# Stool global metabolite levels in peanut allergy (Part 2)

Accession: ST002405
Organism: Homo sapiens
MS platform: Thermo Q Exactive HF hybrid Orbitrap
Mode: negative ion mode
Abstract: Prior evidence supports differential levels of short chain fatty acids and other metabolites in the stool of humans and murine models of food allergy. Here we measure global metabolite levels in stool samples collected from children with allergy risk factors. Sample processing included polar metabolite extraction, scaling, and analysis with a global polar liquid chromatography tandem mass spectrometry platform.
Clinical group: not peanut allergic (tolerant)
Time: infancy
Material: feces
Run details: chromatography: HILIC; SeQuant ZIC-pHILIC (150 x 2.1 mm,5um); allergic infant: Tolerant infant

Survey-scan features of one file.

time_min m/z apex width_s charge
4.05 114.0552 4.3e4 17 -
4.07 150.0211 1.8e5 17 -
4.07 151.0394 1.5e5 25 -
4.07 459.0064 9.5e4 34 -
4.07 114.9354 7.0e4 7 -
4.07 91.0390 5.3e4 11 -
4.07 93.0178 5.2e4 16 -
4.07 103.9978 4.8e4 7 -
4.07 113.0233 4.7e4 14 -
4.10 101.0237 6.7e4 13 -
4.12 136.0477 1.2e5 11 -
4.12 592.0611 9.3e4 30 1
4.12 191.0569 6.7e4 15 -
4.12 209.0450 5.8e4 48 -
4.12 179.0568 5.6e4 21 -
4.12 245.0815 5.3e4 24 -
4.12 463.0005 4.2e4 10 -
4.12 227.0923 4.1e4 52 -
4.12 231.5487 4.1e4 24 -
4.14 161.0814 1.4e5 43 -
4.14 127.0758 7.0e4 10 -
4.14 115.0393 6.9e4 21 -
4.14 113.0234 5.4e4 13 -
4.16 116.0708 9.6e4 27 -
4.16 461.0033 9.2e4 33 -
4.16 192.0495 6.7e4 8 -
4.16 193.0535 6.6e4 31 -
4.16 371.0770 4.5e4 14 -
4.18 396.0105 2.7e5 31 -
4.18 149.0272 2.1e5 6 -
4.18 216.1430 1.2e5 59 -
4.18 590.0642 9.6e4 30 1
4.18 432.9812 7.9e4 33 -
4.18 149.0603 7.0e4 9 -
4.18 101.0231 5.4e4 15 -
4.18 166.9568 5.2e4 15 -
4.20 461.9969 1.8e5 36 -
4.20 180.0152 1.2e5 16 -
4.20 329.1028 9.8e4 28 -
4.20 129.0549 8.4e4 11 -
4.20 111.0190 7.4e4 10 -
4.20 171.1385 6.3e4 53 -
4.20 167.0707 5.9e4 14 -
4.20 167.0345 4.3e4 15 -
4.20 323.1345 4.1e4 38 -
4.22 98.0238 8.9e4 19 -
4.22 241.1191 7.6e4 40 -
4.22 146.0241 7.3e4 9 -
4.25 430.9837 6.2e4 28 -
4.25 90.0265 4.1e4 20 -
4.27 166.0536 2.3e5 87 -
4.27 129.0549 9.7e4 15 -
4.27 191.0570 8.2e4 20 -
4.27 400.9979 7.5e4 25 -
4.27 99.0441 5.3e4 36 -
4.27 159.0849 4.5e4 10 -
4.27 306.1345 4.0e4 33 -
4.29 96.9688 1.1e5 30 -
4.29 400.0043 8.0e4 31 -
4.29 171.0657 5.6e4 44 -
4.29 246.0076 5.1e4 36 -
4.29 181.0499 4.3e4 15 -
4.29 303.0873 4.1e4 12 -
4.29 132.0482 4.0e4 8 -
4.31 177.0187 1.2e5 26 -
4.31 316.1191 4.3e4 17 -
4.31 213.0764 4.2e4 28 -
4.31 227.0558 4.1e4 29 -
4.33 398.0076 2.4e5 34 -
4.33 127.0505 1.9e5 15 -
4.33 161.0448 1.2e5 23 -
4.33 177.0763 5.4e4 19 -
4.33 147.0657 4.0e4 29 -
4.33 201.0398 4.0e4 12 -
4.35 249.0977 8.6e4 33 -
4.35 106.0402 7.7e4 10 -
4.35 149.0603 6.0e4 6 -
4.35 176.0710 5.7e4 26 -
4.35 103.0642 5.4e4 32 -
4.35 185.0448 5.0e4 12 -
4.35 167.0709 4.4e4 9 -
4.35 271.0821 4.1e4 21 -
4.35 138.0553 4.0e4 24 -
4.35 169.0865 3.9e4 12 -
4.37 113.0235 7.5e4 14 -
4.37 88.0395 5.9e4 30 -
4.37 625.1517 5.1e4 33 -
4.37 103.9976 3.9e4 16 -
4.39 127.0506 1.3e5 11 -
4.39 159.0850 5.8e4 15 -
4.39 623.1549 5.4e4 29 -
4.39 192.0497 5.1e4 35 -
4.39 241.0717 4.5e4 45 -
4.43 116.0709 1.2e5 36 -
4.43 129.0551 1.0e5 20 -
4.43 191.0572 9.1e4 29 -
4.43 295.1113 4.3e4 9 -
4.43 164.8992 4.2e4 8 -
4.43 145.0501 4.0e4 11 -
4.45 101.0785 2.4e5 9 -
4.45 113.0234 8.2e4 13 -
4.45 111.0191 6.9e4 17 -
4.45 109.0287 5.3e4 4 -
4.45 146.0243 5.3e4 12 -
4.45 166.0502 5.2e4 9 -
4.45 250.0499 5.1e4 62 -
4.45 196.4048 4.7e4 15 -
4.47 101.0417 2.3e5 6 -
4.47 162.9022 9.4e4 14 -
4.47 151.0589 5.1e4 6 -
4.47 159.0658 4.1e4 23 -
4.47 91.0386 3.9e4 6 -
4.49 136.0478 1.0e5 14 -
4.49 162.9026 9.6e4 13 -
4.49 161.0451 9.4e4 25 -
4.49 101.0236 6.1e4 15 -
4.49 150.0304 4.5e4 17 -
4.51 173.0450 2.2e5 31 -
4.51 115.0756 1.3e5 19 -
4.51 137.0237 5.2e4 11 -
4.53 159.1022 6.3e4 15 -
4.53 151.0588 6.0e4 24 -
4.53 164.8994 5.9e4 6 -
4.53 189.0399 5.4e4 28 -
4.55 117.0773 1.2e5 7 -
4.55 234.0804 4.0e4 25 -
4.58 96.9688 8.4e4 35 -
4.60 111.0191 7.5e4 13 -
4.60 113.0237 6.8e4 14 -
4.62 107.9333 4.1e4 16 -
4.66 204.9808 1.3e5 13 -
4.66 194.8680 9.5e4 11 -
4.66 161.0449 6.6e4 12 -
4.66 125.8993 5.6e4 18 -
4.66 137.0238 5.1e4 12 -
4.66 159.0851 4.2e4 19 -
4.66 203.8684 4.0e4 14 -
4.68 116.9337 2.1e5 13 -
4.68 123.9013 2.1e5 18 -
4.68 105.9350 1.0e5 20 -
4.68 130.0866 9.6e4 22 -
4.68 304.0786 9.0e4 23 -
4.68 196.8662 8.9e4 13 -
4.68 125.8984 6.9e4 18 -
4.68 214.8324 4.2e4 13 -
4.70 117.0778 1.5e5 10 -
4.70 115.0756 9.5e4 7 -
4.70 185.0449 6.5e4 39 -
4.70 189.0302 4.7e4 29 -
4.70 311.1068 4.6e4 17 -
4.70 212.8346 4.2e4 14 -
4.70 107.9328 4.1e4 12 -
4.70 212.0382 4.0e4 18 -
4.73 117.0322 1.5e5 14 -
4.73 185.0453 6.2e4 15 -
4.73 153.0550 6.0e4 17 -
4.73 151.0395 4.2e4 21 -
4.73 262.0698 4.2e4 13 -
4.75 171.1020 6.7e4 14 -
4.77 105.9351 8.4e4 8 -
4.77 111.0191 7.0e4 18 -
4.77 285.0726 6.0e4 27 -
4.77 170.0817 4.5e4 32 -
4.79 87.0582 2.1e5 5 -
4.79 152.0819 1.1e5 23 -
4.79 113.0235 6.5e4 8 -
4.79 257.0777 4.8e4 21 -
4.81 152.9855 9.2e4 12 -
4.81 150.0496 5.5e4 18 -
4.81 126.0552 4.2e4 17 -
4.83 101.0234 9.2e4 22 -
4.83 233.1542 4.5e4 24 -
4.83 239.1286 4.3e4 7 -
4.85 235.1084 2.0e5 60 -
4.85 152.9858 1.1e5 16 -
4.85 279.0478 8.5e4 17 -
4.85 229.1439 7.5e4 27 -
4.85 174.9855 7.2e4 31 -
4.85 85.0285 6.2e4 13 -
4.85 209.0811 5.1e4 13 -
4.85 198.0402 4.7e4 19 -
4.85 201.1128 4.5e4 14 -
4.88 117.0772 1.4e5 13 -
4.88 99.0076 1.1e5 29 -
4.88 343.1984 1.1e5 31 -
4.88 236.0924 1.1e5 44 -
4.88 126.0377 8.7e4 15 -
4.88 213.0765 7.7e4 21 -
4.88 125.0598 6.4e4 13 -
4.88 144.9955 4.9e4 25 -
4.88 90.0265 4.0e4 16 -
4.88 244.0821 4.0e4 11 -
4.88 257.0664 4.0e4 7 -
4.88 160.9907 3.9e4 7 -
4.90 271.0820 1.3e5 33 -
4.90 152.0824 1.0e5 9 -
4.90 117.0324 9.5e4 9 -
4.90 328.1875 8.7e4 10 -
4.90 83.0126 8.1e4 11 -
4.90 327.1631 6.9e4 21 -
4.90 245.0965 6.8e4 35 -
4.90 171.1387 6.3e4 21 -
4.90 121.0754 5.4e4 11 -
4.90 389.1931 5.2e4 8 -
4.90 225.0765 4.8e4 32 -
4.90 166.9568 4.6e4 29 -
4.90 217.0713 4.5e4 6 -
4.90 103.9980 4.5e4 45 -
4.90 267.0872 4.5e4 22 -
4.90 366.1455 4.4e4 20 -
4.92 221.0927 1.7e5 30 -
4.92 114.9354 1.3e5 10 -
4.92 101.0234 9.5e4 13 -
4.92 181.0503 8.4e4 12 -
4.92 199.0605 7.9e4 37 -
4.92 113.0235 7.2e4 10 -
4.92 176.0708 7.1e4 10 -
4.92 93.0176 7.1e4 6 -
4.92 116.0709 6.6e4 15 -
4.92 91.0389 6.3e4 17 -
4.92 90.9702 5.9e4 18 -
4.92 106.0402 5.6e4 6 -
4.92 163.9965 5.3e4 12 -
4.95 118.0582 2.2e5 10 -
4.95 87.0739 1.6e5 7 -
4.95 187.0605 1.1e5 29 -
4.95 216.0331 8.4e4 22 -
4.95 166.0887 7.3e4 10 -
4.95 280.1377 6.9e4 6 -
4.95 227.0302 6.6e4 4 -
4.95 314.1716 6.4e4 14 -
4.97 131.0341 2.2e5 37 -
4.97 229.0804 1.5e5 16 -
4.97 85.0284 1.1e5 12 -
4.97 130.0865 9.4e4 37 -
4.97 380.1830 8.1e4 18 -
4.99 285.1707 2.7e5 53 -
4.99 131.0706 2.0e5 7 -
4.99 198.0764 1.2e5 32 -
4.99 165.0422 1.0e5 8 -
4.99 80.0106 9.9e4 15 -
4.99 229.0712 9.7e4 18 -
4.99 179.0373 9.6e4 22 -
4.99 125.8994 8.3e4 8 -
4.99 128.0343 4.4e4 11 -
5.02 300.1350 2.3e5 23 -
5.02 504.1771 1.3e5 10 -
5.04 196.0689 1.2e5 19 -
5.06 228.1430 1.8e5 50 -
5.06 122.0525 1.8e5 8 -
5.06 221.1029 1.4e5 8 -
5.06 129.0548 1.1e5 19 -
5.08 300.3496 2.7e5 8 -
5.08 84.0080 1.9e5 10 -
5.08 220.0644 1.8e5 22 -
5.08 86.3677 1.3e5 9 -
5.08 165.0922 1.2e5 4 -
5.08 77.9460 1.1e5 8 -
5.08 220.0609 8.7e4 30 -
5.08 77.4538 6.9e4 18 -
5.08 171.1016 6.6e4 26 -
5.08 111.0191 6.1e4 19 -
5.10 115.0753 1.7e5 5 -
5.10 219.0868 1.7e5 5 -
5.10 196.0608 6.8e4 13 -
5.10 199.1694 5.9e4 8 -
5.10 77.9439 5.6e4 11 -
5.10 121.7941 5.3e4 15 -
5.12 186.0222 1.8e5 22 -
5.12 187.0368 7.9e4 29 -
5.12 77.4357 5.6e4 11 -
5.12 183.0319 5.5e4 21 -
5.12 114.0380 5.5e4 14 -
5.12 77.4223 4.6e4 11 -
5.15 121.7923 1.9e5 5 -
5.15 272.1615 1.6e5 11 -
5.15 96.2306 1.5e5 8 -
5.15 86.3693 9.7e4 8 -
5.15 107.8872 8.2e4 35 -
5.15 235.0820 5.2e4 18 -
5.17 265.1192 2.5e5 38 -
5.17 107.8853 9.4e4 15 -
5.17 184.4892 6.3e4 16 -
5.19 181.0496 2.1e5 9 -
5.19 331.1178 1.7e5 8 -
5.19 77.4928 6.2e4 14 -
5.19 77.4732 6.1e4 11 -
5.21 77.9516 1.5e5 10 -
5.21 77.8427 6.4e4 21 -
5.21 77.7859 5.1e4 28 -
5.24 150.0553 2.7e5 35 -
5.24 202.1273 2.6e5 41 -
5.24 180.0328 2.4e5 8 -
5.24 221.1024 6.8e4 22 -
5.26 87.2218 2.6e5 26 -
5.26 184.5048 7.2e4 9 -
5.26 157.0612 7.2e4 15 -
5.26 70.7025 6.6e4 16 -
5.28 361.1286 1.9e5 10 -
5.28 77.9503 8.5e4 13 -
5.28 121.8004 7.5e4 13 -
5.28 77.7746 6.6e4 31 -
5.28 77.4010 5.5e4 14 -
5.30 147.0652 2.7e5 17 -
5.30 166.0537 2.3e5 10 -
5.30 283.2638 2.0e5 10 -
5.30 294.5644 1.8e5 14 -
5.30 86.3716 1.4e5 11 -
5.30 186.0228 1.3e5 9 -
5.30 184.4962 9.8e4 16 -
5.30 193.9943 9.1e4 17 -
5.30 115.0390 8.5e4 40 -
5.30 114.9353 6.0e4 18 -
5.32 419.1340 2.2e5 9 -
5.32 220.1780 1.5e5 10 -
5.32 138.0187 1.4e5 16 -
5.32 77.4232 5.6e4 14 -
5.34 144.9744 2.6e5 14 -
5.34 357.1013 1.7e5 24 -
5.34 107.8934 1.7e5 9 -
5.34 77.9530 1.7e5 4 -
5.34 86.3730 8.6e4 12 -
5.34 133.0496 7.1e4 29 -
5.36 86.7909 2.0e5 12 -
5.36 143.1071 1.7e5 19 -
5.36 107.8906 7.0e4 12 -
5.36 77.8084 6.2e4 14 -
5.36 77.9482 5.4e4 18 -
5.36 301.1654 5.3e4 9 -
5.36 77.5040 4.7e4 9 -
5.38 123.0270 2.8e5 6 -
5.38 121.7986 1.0e5 13 -
5.38 227.1282 8.1e4 11 -
5.38 145.0498 7.1e4 17 -
5.38 77.9523 6.3e4 6 -
5.38 187.0602 6.2e4 8 -
5.38 267.0873 6.1e4 12 -
5.38 145.0862 5.9e4 15 -
5.41 251.1034 2.1e5 27 -
5.41 279.0716 2.1e5 9 -
5.43 157.1227 1.8e5 35 -
5.43 177.0218 1.5e5 17 -
5.43 185.0560 5.9e4 9 -
5.43 107.8855 4.3e4 8 -
5.46 169.0135 2.5e5 12 -
5.46 487.2367 2.0e5 43 -
5.46 133.9908 1.8e5 12 -
5.46 211.0606 1.8e5 25 -
5.46 304.1187 1.6e5 14 -
5.46 224.0558 1.2e5 14 -
5.46 151.5550 9.2e4 12 -
5.48 119.0494 2.4e5 8 -
5.48 333.1342 1.4e5 15 -
5.48 115.0755 1.4e5 14 -
5.48 265.0684 1.3e5 11 -
5.48 119.0595 1.2e5 7 -
5.48 271.0822 1.0e5 11 -
5.48 169.7700 1.0e5 12 -
5.48 235.0816 8.4e4 12 -
5.48 217.0712 8.2e4 11 -
5.48 123.9011 7.9e4 7 -
5.48 164.5527 4.4e4 7 -
5.50 197.0674 2.0e5 21 -
5.50 215.1031 2.0e5 25 -
5.50 131.0705 1.8e5 12 -
5.50 167.0341 1.7e5 20 -
5.50 227.0669 1.1e5 13 -
5.50 332.1827 1.0e5 28 -
5.50 85.0285 1.0e5 20 -
5.50 314.1720 1.0e5 8 -
5.50 193.0710 9.7e4 8 -
5.50 239.1285 8.2e4 11 -
5.50 96.9685 8.1e4 12 -
5.50 298.1332 7.9e4 13 -
5.50 212.0559 7.8e4 14 -
5.50 178.5477 7.4e4 11 -
5.50 171.1016 7.3e4 12 -
5.50 138.0550 7.1e4 14 -
5.50 116.0705 6.7e4 12 -
5.52 205.0704 9.0e4 8 -
5.52 247.0455 8.2e4 20 -
5.52 101.0232 5.3e4 37 -
5.52 135.0441 5.2e4 11 -
5.52 350.1714 5.0e4 14 -
5.52 201.0764 5.0e4 5 -
5.55 238.0716 2.8e5 20 -
5.55 224.1037 2.6e5 23 -
5.55 296.1138 2.1e5 21 -
5.55 125.0347 1.6e5 6 -
5.55 121.0287 1.2e5 33 -
5.55 222.0435 1.2e5 18 -
5.55 209.0813 1.0e5 23 -
5.55 156.0657 9.9e4 15 -
5.55 189.0762 6.8e4 36 -
5.55 304.1304 6.7e4 6 -
5.55 232.1186 6.5e4 8 -
5.55 175.0237 5.7e4 14 -
5.55 109.0397 5.2e4 15 -
5.55 349.1613 5.0e4 9 -
5.55 213.0766 4.8e4 7 -
